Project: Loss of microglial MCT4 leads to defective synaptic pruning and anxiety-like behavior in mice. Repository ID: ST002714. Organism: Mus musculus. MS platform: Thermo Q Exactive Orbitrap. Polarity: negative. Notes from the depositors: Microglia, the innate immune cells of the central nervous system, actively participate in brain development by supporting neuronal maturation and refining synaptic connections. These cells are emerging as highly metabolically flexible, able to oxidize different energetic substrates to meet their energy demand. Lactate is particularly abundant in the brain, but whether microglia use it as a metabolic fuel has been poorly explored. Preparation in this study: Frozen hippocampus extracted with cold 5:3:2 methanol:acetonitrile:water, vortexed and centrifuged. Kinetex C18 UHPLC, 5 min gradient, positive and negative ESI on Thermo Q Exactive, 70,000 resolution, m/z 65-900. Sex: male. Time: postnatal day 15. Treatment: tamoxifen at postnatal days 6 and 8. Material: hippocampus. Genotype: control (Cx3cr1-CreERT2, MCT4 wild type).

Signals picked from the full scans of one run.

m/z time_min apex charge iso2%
394.935 0.80 1.9e4 - -
574.878 0.80 1.8e4 - -
766.876 0.80 1.7e4 - -
670.860 0.80 1.7e4 - -
378.961 0.80 1.6e4 - -
738.821 0.80 1.6e4 - -
478.896 0.80 1.4e4 - -
377.966 0.80 1.1e4 - -
628.829 0.80 1.1e4 - -
378.921 0.81 9.8e4 - -
280.944 0.81 8.6e4 - -
422.890 0.81 8.3e4 - -
294.924 0.81 8.1e4 - -
392.901 0.81 7.5e4 - -
226.936 0.81 6.2e4 - -
394.896 0.81 5.6e4 - -
141.023 0.81 4.5e4 - -
310.898 0.81 4.5e4 - -
490.877 0.81 4.5e4 - -
137.995 0.81 3.8e4 - -
408.875 0.81 3.5e4 - -
558.843 0.81 2.9e4 - -
326.911 0.81 2.7e4 - -
492.873 0.81 2.6e4 - -
212.956 0.81 2.6e4 - -
424.888 0.81 2.5e4 - -
656.819 0.81 2.5e4 - -
378.885 0.81 2.4e4 - -
612.816 0.81 2.4e4 - -
478.858 0.81 2.3e4 - -
242.950 0.81 2.2e4 - -
618.843 0.81 1.9e4 - -
476.862 0.81 1.9e4 - -
710.790 0.81 1.9e4 - -
474.882 0.81 1.6e4 - -
642.804 0.81 1.5e4 - -
392.881 0.81 1.5e4 - -
438.885 0.81 1.4e4 - -
792.795 0.81 1.4e4 - -
314.980 0.81 1.3e4 - -
